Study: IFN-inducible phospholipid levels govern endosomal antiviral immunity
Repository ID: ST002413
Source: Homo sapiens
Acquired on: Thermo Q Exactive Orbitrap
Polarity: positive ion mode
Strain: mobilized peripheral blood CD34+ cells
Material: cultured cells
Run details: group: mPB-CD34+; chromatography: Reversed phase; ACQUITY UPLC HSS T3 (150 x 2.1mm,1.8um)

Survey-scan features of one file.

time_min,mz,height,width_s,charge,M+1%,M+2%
1.31,386.8115,2.0e4,17,-,-,-
1.31,484.7890,1.7e4,17,-,-,-
1.31,568.7714,1.3e4,16,-,-,-
1.31,363.8718,1.1e4,26,-,-,-
1.31,286.8604,1.1e4,11,-,-,-
1.31,554.7765,8.6e3,6,-,-,-
1.31,344.9000,8.5e3,47,-,-,-
1.31,346.8636,7.7e3,13,-,-,-
1.31,390.8273,6.9e3,4,-,-,-
1.31,402.7856,6.9e3,10,-,-,-
1.33,284.8634,2.0e4,20,-,-,-
1.33,368.8455,9.3e3,15,-,-,-
1.33,341.8901,7.8e3,145,-,-,-
1.34,420.8228,2.8e4,24,-,-,-
1.34,442.8052,1.6e4,20,-,-,-
1.34,282.8714,1.2e4,15,-,-,-
1.34,496.8186,9.2e3,13,-,-,-
1.34,434.8177,8.9e3,12,-,-,-
1.34,155.1608,8.0e3,11,-,-,-
1.34,630.7710,7.1e3,7,-,-,-
1.36,198.1855,4.5e4,4,-,-,-
1.36,138.0915,3.8e4,13,-,-,-
1.36,180.1748,3.7e4,4,-,-,-
1.36,266.8972,3.3e4,15,-,-,-
1.36,441.3327,1.9e4,5,-,-,-
1.36,350.8348,1.8e4,15,-,-,-
1.36,286.2378,1.7e4,23,-,-,-
1.36,183.1019,1.3e4,16,-,-,-
1.36,131.1627,1.2e4,8,-,-,-
1.36,163.1482,1.2e4,4,-,-,-
1.36,412.8354,1.2e4,15,-,-,-
1.36,165.0912,1.1e4,11,-,-,-
1.36,532.7948,9.8e3,15,-,-,-
1.36,562.7627,9.1e3,14,-,-,-
1.36,300.8374,8.9e3,17,-,-,-
1.36,127.1268,6.5e3,20,-,-,-
1.36,464.8038,5.8e3,7,-,-,-
1.37,302.2440,3.4e4,4,-,-,-
1.37,234.9179,1.9e4,17,-,-,-
1.37,358.8216,1.5e4,22,-,-,-
1.37,332.8690,1.5e4,13,-,-,-
1.37,292.8762,1.4e4,16,-,-,-
1.37,540.7817,1.4e4,18,-,-,-
1.37,464.7860,1.1e4,17,-,-,-
1.37,171.1018,1.0e4,8,-,-,-
1.37,488.8306,8.6e3,10,-,-,-
1.37,474.8366,8.2e3,5,-,-,-
1.37,478.7810,7.6e3,10,-,-,-
1.37,652.7527,7.2e3,10,-,-,-
1.37,460.8423,6.1e3,16,-,-,-
1.39,419.2628,9.2e4,3,-,-,-
1.39,524.8079,2.9e4,22,-,-,-
1.39,546.7897,1.9e4,22,-,-,-
1.39,232.1170,1.6e4,4,-,-,-
1.39,274.9104,1.4e4,16,-,-,-
1.39,313.2352,1.2e4,4,-,-,-
1.39,500.7633,6.5e3,16,-,-,-
1.39,126.0916,6.3e3,78,-,-,-
1.39,201.1388,6.0e3,6,-,-,-
1.39,262.8420,6.0e3,11,-,-,-
1.39,366.8091,5.9e3,7,-,-,-
1.40,244.0962,9.4e4,4,-,-,-
1.40,209.1274,7.1e4,4,-,-,-
1.40,164.0933,6.7e4,4,-,-,-
1.40,193.1324,5.7e4,4,-,-,-
1.40,211.1326,4.6e4,4,-,-,-
1.40,246.0932,3.1e4,4,-,-,-
1.40,327.2506,2.4e4,4,-,-,-
1.40,137.0823,2.1e4,4,-,-,-
1.40,192.1245,2.0e4,4,-,-,-
1.40,150.0776,1.5e4,4,-,-,-
1.40,344.8275,1.2e4,19,-,-,-
1.40,369.8667,1.0e4,60,-,-,-
1.40,764.7243,9.7e3,13,-,-,-
1.40,229.1437,6.0e3,7,-,-,-
1.40,780.6958,5.6e3,11,-,-,-
1.42,273.1674,5.6e4,5,-,-,-
1.42,462.8069,1.8e4,18,-,-,-
1.42,168.9462,1.1e4,15,-,-,-
1.42,153.0912,7.7e3,200,-,-,-
1.42,688.7288,7.1e3,9,-,-,-
1.43,502.8255,5.3e4,29,-,-,-
1.43,251.1857,1.5e4,4,-,-,-
1.43,742.7424,9.8e3,22,-,-,-
1.43,666.7477,9.2e3,18,-,-,-
1.43,682.7195,6.6e3,4,-,-,-
1.43,155.1489,6.2e3,7,-,-,-
1.45,255.1593,3.0e4,4,-,-,-
1.45,644.7660,1.5e4,20,-,-,-
1.45,638.7580,1.2e4,24,-,-,-
1.45,195.1382,1.1e4,64,-,-,-
1.45,616.7726,8.6e3,46,-,-,-
1.46,518.8001,2.2e4,21,-,-,-
1.46,163.1231,1.7e4,5,-,-,-
1.46,347.8848,7.0e3,38,-,-,-
1.46,227.1644,6.9e3,124,-,-,-
1.46,562.9298,5.8e3,6,-,-,-
1.48,660.7382,7.9e3,21,-,-,-
1.48,155.1606,7.8e3,12,-,-,-
1.49,398.8409,3.9e4,33,-,-,-
1.49,141.0913,9.5e3,39,-,-,-
1.49,343.1730,8.3e3,4,-,-,-
1.49,417.8015,8.2e3,69,-,-,-
1.49,428.0371,7.6e3,36,-,-,-
1.49,515.0081,7.4e3,24,-,-,-
1.49,414.8152,6.7e3,11,-,-,-
1.49,604.4082,5.6e3,5,-,-,-
1.51,622.7841,2.2e4,29,-,-,-
1.52,600.8027,1.7e4,29,-,-,-
1.52,130.0866,7.4e3,202,-,-,-
1.52,613.1594,6.4e3,12,-,-,-
1.52,401.8277,6.3e3,26,-,-,-
1.52,208.1335,6.2e3,136,-,-,-
1.52,239.1643,6.1e3,22,-,-,-
1.52,150.0915,5.6e3,13,-,-,-
1.54,378.8480,5.7e3,36,-,-,-
1.54,199.1333,5.6e3,14,-,-,-
1.55,260.8705,9.2e3,40,-,-,-
1.55,699.4683,5.5e3,4,-,-,-
1.58,331.2094,1.7e4,6,-,-,-
1.58,360.8844,1.4e4,35,-,-,-
1.58,480.8446,1.3e4,33,-,-,-
1.58,309.2273,1.2e4,6,-,-,-
1.58,439.7836,8.3e3,52,-,-,-
1.58,228.1597,6.5e3,142,-,-,-
1.58,655.4390,5.9e3,4,-,-,-
1.60,149.0599,1.1e4,10,-,-,-
1.60,182.1906,7.0e3,4,-,-,-
1.60,164.1436,5.4e3,26,-,-,-
1.63,141.1435,7.2e3,26,-,-,-
1.63,202.0004,5.5e3,8,-,-,-
1.64,127.0158,2.3e4,4,-,-,-
1.64,140.0109,1.9e4,4,-,-,-
1.64,379.8458,1.1e4,80,-,-,-
1.64,127.0869,8.8e3,268,-,-,-
1.64,229.1800,5.6e3,13,-,-,-
1.66,155.0469,9.7e4,4,-,-,-
1.66,141.1444,8.8e3,26,-,-,-
1.66,338.9034,7.7e3,60,-,-,-
1.66,514.7811,6.9e3,34,-,-,-
1.66,750.4983,6.1e3,7,-,-,-
1.67,438.7855,6.6e3,29,-,-,-
1.67,136.0758,5.6e3,38,-,-,-
1.69,155.1489,7.2e3,9,-,-,-
1.70,163.1331,1.7e4,12,-,-,-
1.70,515.7792,9.6e3,46,-,-,-
1.70,240.0657,7.7e3,58,-,-,-
1.73,706.4723,1.0e4,6,3,68,-
1.73,691.7956,6.5e3,7,-,-,-
1.73,213.1485,1.0e4,42,-,-,-
1.73,230.1753,7.0e3,24,-,-,-
1.73,351.0017,5.5e3,8,-,-,-
1.73,313.2739,5.4e3,11,-,-,-
1.76,416.8035,7.6e3,33,-,-,-
1.76,496.8071,1.3e4,40,-,-,-
1.76,259.9611,1.2e4,122,-,-,-
1.76,319.8988,1.1e4,83,-,-,-
1.76,360.8747,1.0e4,74,-,-,-
1.79,662.4446,1.1e4,9,3,63,-
1.79,395.8198,8.7e3,74,-,-,-
1.79,280.9090,7.2e3,51,-,-,-
1.79,677.4530,6.2e3,4,-,-,-
1.79,157.9885,6.2e3,122,-,-,-
1.79,171.1017,5.4e3,5,-,-,-
1.79,170.1177,1.2e4,433,-,-,-
1.79,367.2695,6.8e3,5,-,-,-
1.79,154.0976,6.6e3,149,-,-,-
1.79,260.1536,5.6e3,9,-,-,-
1.79,201.0722,5.4e3,8,-,-,-
1.82,384.2957,9.9e3,8,-,-,-
1.82,256.8901,5.9e3,58,-,-,-
1.82,214.1803,1.1e4,15,-,-,-
1.82,373.1284,1.0e4,3,-,-,-
1.82,155.1603,8.6e3,18,-,-,-
1.82,222.1491,6.1e3,8,-,-,-
1.82,413.8664,5.9e3,25,-,-,-
1.82,755.5030,5.9e3,6,-,-,-
1.82,185.1176,5.7e3,38,-,-,-
1.84,153.1024,1.2e4,454,-,-,-
1.84,236.9950,8.2e3,105,-,-,-
1.84,618.4183,8.2e3,8,-,-,-
1.84,355.8013,7.4e3,52,-,-,-
1.84,256.9859,5.6e3,24,-,-,-
1.85,241.2037,6.9e3,7,-,-,-
1.85,726.1526,6.7e3,7,-,-,-
1.85,357.8638,5.9e3,52,-,-,-
1.87,243.1831,8.3e4,4,2,29,-
1.87,155.1477,9.2e3,51,-,-,-
1.87,222.0378,5.5e3,21,-,-,-
1.88,521.3359,4.3e4,4,1,25,24
1.88,414.8645,1.2e4,56,-,-,-
1.88,279.0420,8.1e3,92,-,-,-
1.88,711.4771,7.2e3,6,-,-,-
1.88,275.9349,7.1e3,81,-,-,-
1.90,240.9163,9.4e3,149,-,-,-
1.90,272.2221,6.8e3,8,-,-,-
1.90,804.2010,5.5e3,5,-,-,-
1.91,297.9169,1.7e4,86,-,-,-
1.91,452.8439,7.2e3,26,-,-,-
1.91,493.7968,5.7e3,24,-,-,-
1.94,216.1961,2.1e4,4,-,-,-
1.94,376.8491,1.5e4,63,-,-,-
1.94,394.8220,7.4e3,69,-,-,-
1.94,201.0723,6.5e3,32,-,-,-
1.94,436.8467,9.1e3,64,-,-,-
1.94,395.8939,6.6e3,45,-,-,-
1.94,682.1258,6.4e3,5,-,-,-
1.94,142.0864,6.4e3,110,-,-,-
1.94,193.1590,5.4e3,10,-,-,-
1.97,132.1332,1.0e4,49,-,-,-
1.97,515.0079,6.5e3,4,-,-,-
1.97,351.0017,5.9e3,11,-,-,-
1.97,261.1124,5.0e4,4,-,-,-
1.97,242.2844,2.5e4,4,-,-,-
1.97,472.2756,1.8e4,11,-,-,-
1.97,335.9319,1.2e4,81,-,-,-
1.97,789.5246,8.0e3,5,-,-,-
1.97,171.1129,7.3e3,235,-,-,-
2.00,218.9845,2.7e4,120,-,-,-
2.00,136.0217,1.1e4,15,-,-,-
2.00,338.8694,1.1e4,89,-,-,-
2.00,474.8256,9.8e3,56,-,-,-
2.00,745.1654,8.8e3,6,3,74,-
2.00,374.8460,6.2e3,23,-,-,-
2.00,185.0592,5.6e3,96,-,-,-
2.00,168.1021,5.4e3,13,-,-,-
2.03,166.0517,9.2e3,144,-,-,-
2.03,236.9571,2.4e4,145,-,-,-
2.03,316.9477,1.2e4,110,-,-,-
2.03,354.8671,9.6e3,58,-,-,-
2.03,155.1605,9.5e3,34,-,-,-
2.03,149.0600,5.7e3,25,-,-,-
2.03,493.7969,5.4e3,7,-,-,-
2.06,155.1483,9.3e3,22,-,-,-
2.06,166.1229,8.1e3,147,-,-,-
2.06,730.8235,7.1e3,7,-,-,-
2.06,175.9854,1.4e4,186,-,-,-
2.06,337.8714,8.6e3,92,-,-,-
2.09,262.2379,9.9e3,4,-,-,-
2.09,216.1792,5.8e3,35,-,-,-
2.09,237.9550,3.5e4,142,-,-,-
2.09,218.2117,1.6e4,5,-,-,-
2.09,167.0487,1.2e4,117,-,-,-
2.09,230.1401,1.2e4,288,-,-,-
2.09,315.8896,1.1e4,87,-,-,-
2.09,168.1387,1.1e4,4,-,-,-
2.09,442.3379,1.0e4,8,-,-,-
2.09,730.4890,8.6e3,9,-,-,-
2.09,716.1479,7.9e3,6,-,-,-
2.09,177.9578,6.9e3,65,-,-,-
2.09,258.8891,6.5e3,134,-,-,-
2.09,144.0657,6.0e3,47,-,-,-
2.09,207.1382,5.7e3,25,-,-,-
2.09,294.9054,5.6e3,63,-,-,-
2.09,127.1280,5.4e3,34,-,-,-
2.12,284.0930,2.5e4,4,-,-,-
2.12,283.0954,2.1e4,4,-,-,-
2.12,259.0968,1.3e4,259,-,-,-
2.12,398.8296,1.3e4,47,-,-,-
2.12,265.1226,1.3e4,4,-,-,-
2.13,403.1391,4.9e4,4,-,-,-
2.13,886.9221,6.7e3,5,-,-,-
2.13,196.0042,6.7e3,114,-,-,-
2.13,686.7971,5.9e3,4,-,-,-
2.13,293.9075,5.7e3,34,-,-,-
2.15,300.9135,1.3e4,145,-,-,-
2.15,217.0500,7.5e3,133,-,-,-
2.15,338.8930,6.5e3,74,-,-,-
2.15,794.1959,5.5e3,8,-,-,-
2.16,316.8874,1.4e4,88,-,-,-
2.16,672.1232,7.1e3,6,-,-,-
2.16,520.3331,5.7e3,29,-,-,-
2.18,158.0127,3.9e4,229,-,-,-
2.18,764.8459,7.4e3,7,-,-,-
2.18,156.1604,5.6e3,12,-,-,-
2.21,228.1961,6.5e4,87,-,-,-
2.21,472.2758,9.1e3,7,-,-,-
2.21,142.0350,7.8e3,140,-,-,-
2.21,197.1538,1.1e4,162,-,-,-
2.24,433.1499,3.5e4,3,1,25,-
2.24,139.1120,7.3e3,11,-,-,-
2.24,642.4381,6.1e3,5,-,-,-
2.26,225.1964,8.8e3,12,-,-,-
2.26,828.2198,5.7e3,5,-,-,-
2.27,241.0861,5.6e4,239,-,-,-
2.27,157.9747,2.7e4,261,-,-,-
2.27,241.0496,1.1e4,160,-,-,-
2.27,185.0216,9.9e3,157,-,-,-
2.27,239.1643,6.1e3,40,-,-,-
2.29,155.1480,1.0e4,18,-,-,-
2.29,294.9406,6.1e3,24,-,-,-
2.29,235.2016,5.7e3,32,-,-,-
2.30,159.9701,9.2e3,233,-,-,-
2.30,298.2379,5.8e3,15,-,-,-
2.30,169.0862,5.7e3,42,-,-,-
2.30,240.2325,5.5e3,9,-,-,-
2.32,516.2092,1.3e4,38,-,-,-
2.33,176.9832,3.0e4,251,-,-,-
2.33,238.0154,2.1e4,134,-,-,-
2.33,222.0552,2.0e4,136,-,-,-
2.33,238.9526,1.0e4,105,-,-,-
2.33,280.9089,7.3e3,89,-,-,-
2.33,338.9296,7.2e3,45,-,-,-
2.33,191.0704,6.3e3,58,-,-,-
2.33,298.0729,6.2e3,67,-,-,-
2.33,165.1388,5.9e3,32,-,-,-
2.33,227.2065,5.6e3,16,-,-,-
2.35,230.2117,1.2e4,4,-,-,-
2.35,357.9138,7.3e3,82,-,-,-
2.36,139.0181,2.9e4,221,-,-,-
2.36,509.2070,2.4e4,4,-,-,-
2.36,351.0018,5.6e3,25,-,-,-
2.38,155.1480,9.6e3,11,-,-,-
2.38,127.1279,5.4e3,13,-,-,-
2.39,218.1907,7.6e3,134,-,-,-
2.39,180.0448,6.9e3,116,-,-,-
2.39,230.1753,6.2e3,74,-,-,-
2.41,266.1753,4.3e4,4,-,-,-
2.41,172.9758,2.2e4,220,-,-,-
2.41,200.0042,2.1e4,248,-,-,-
2.41,202.0005,7.8e3,123,-,-,-
2.41,253.1802,6.8e3,76,-,-,-
2.42,183.0617,2.9e4,192,-,-,-
2.42,199.0756,2.6e4,232,-,-,-
2.42,132.1451,7.8e3,23,-,-,-
2.42,500.3796,7.7e3,4,-,-,-
2.42,277.9338,7.4e3,136,-,-,-
2.42,262.1502,5.8e3,29,-,-,-
2.44,183.0101,1.8e4,253,-,-,-
2.44,217.9505,8.1e3,140,-,-,-
2.47,315.1782,1.1e4,4,-,-,-
2.47,199.1332,6.0e3,42,-,-,-
2.48,193.1590,8.1e3,127,-,-,-
2.48,175.1483,7.6e3,136,-,-,-
2.48,183.1494,6.8e3,40,-,-,-
2.50,155.1482,1.1e4,13,-,-,-
2.50,132.1332,1.1e4,36,-,-,-
2.50,229.1994,9.8e3,27,-,-,-
2.50,166.0865,5.8e3,85,-,-,-
2.51,243.1191,8.2e3,173,-,-,-
2.51,177.1389,8.1e3,148,-,-,-
2.53,315.2647,2.7e4,4,-,-,-
2.53,211.1695,9.5e3,229,-,-,-
2.53,192.1385,7.9e3,243,-,-,-
2.54,250.1779,3.0e4,70,-,-,-
2.54,286.2491,1.7e4,72,-,-,-
2.54,272.2221,6.2e3,4,-,-,-
2.54,305.1574,6.0e3,26,-,-,-
2.54,189.1681,6.0e3,11,-,-,-
2.56,279.0937,8.5e3,4,-,-,-
2.57,156.0093,7.9e3,175,-,-,-
2.57,344.9847,7.2e3,18,-,-,-
2.60,283.1179,1.3e4,4,-,-,-
2.60,520.3331,6.5e3,31,-,-,-
2.60,207.1382,6.4e3,36,-,-,-
2.60,156.1604,5.8e3,13,-,-,-
2.63,125.0712,1.0e4,230,-,-,-
2.63,225.1851,7.4e3,213,-,-,-
2.63,134.1443,5.8e3,28,-,-,-
2.66,132.1332,1.3e4,22,-,-,-
2.66,126.0902,5.5e3,15,-,-,-
2.66,255.1955,1.3e4,508,-,-,-
2.66,237.1850,1.1e4,488,-,-,-
2.66,176.0233,8.7e3,140,-,-,-
2.66,141.0914,7.3e3,13,-,-,-
2.66,168.1022,6.4e3,19,-,-,-
2.66,338.9038,5.8e3,5,-,-,-
2.66,142.1447,5.6e3,13,-,-,-
2.66,216.1597,5.5e3,18,-,-,-
2.66,183.1131,5.5e3,121,-,-,-
2.66,179.0640,5.5e3,7,-,-,-
2.69,199.0392,7.9e4,270,-,-,-
2.69,373.1285,2.8e4,4,-,-,-
2.69,127.1276,5.8e3,18,-,-,-
2.69,496.9008,6.9e3,9,-,-,-
2.69,183.0981,5.5e3,49,-,-,-
2.72,185.1176,6.1e3,16,-,-,-
2.72,259.8870,5.8e3,9,-,-,-
2.72,127.1259,1.0e4,5,-,-,-
2.72,202.1593,7.3e3,26,-,-,-
2.72,235.2014,7.3e3,45,-,-,-
2.72,133.1445,5.8e3,60,-,-,-
2.75,409.1625,4.3e4,4,1,25,-
2.75,404.2072,4.3e4,4,1,22,-
2.75,425.1365,3.9e4,4,-,-,-
2.75,182.0319,2.3e4,210,-,-,-
2.75,474.2855,1.3e4,4,-,-,-
2.75,199.0153,9.7e3,181,-,-,-
2.75,432.2389,8.2e3,6,-,-,-
2.75,181.0147,4.2e4,297,-,-,-
2.75,443.2334,2.0e4,4,-,-,-
2.75,256.9607,1.2e4,104,-,-,-
2.75,300.9740,8.8e3,142,-,-,-
2.75,338.9296,6.7e3,16,-,-,-
2.75,363.9552,6.5e3,16,-,-,-
2.75,351.0017,5.6e3,40,-,-,-
2.78,141.1330,9.9e3,97,-,-,-
2.78,558.4216,5.8e3,5,-,-,-
2.78,273.2538,9.5e3,4,-,-,-
2.82,158.9725,5.6e4,358,-,-,-
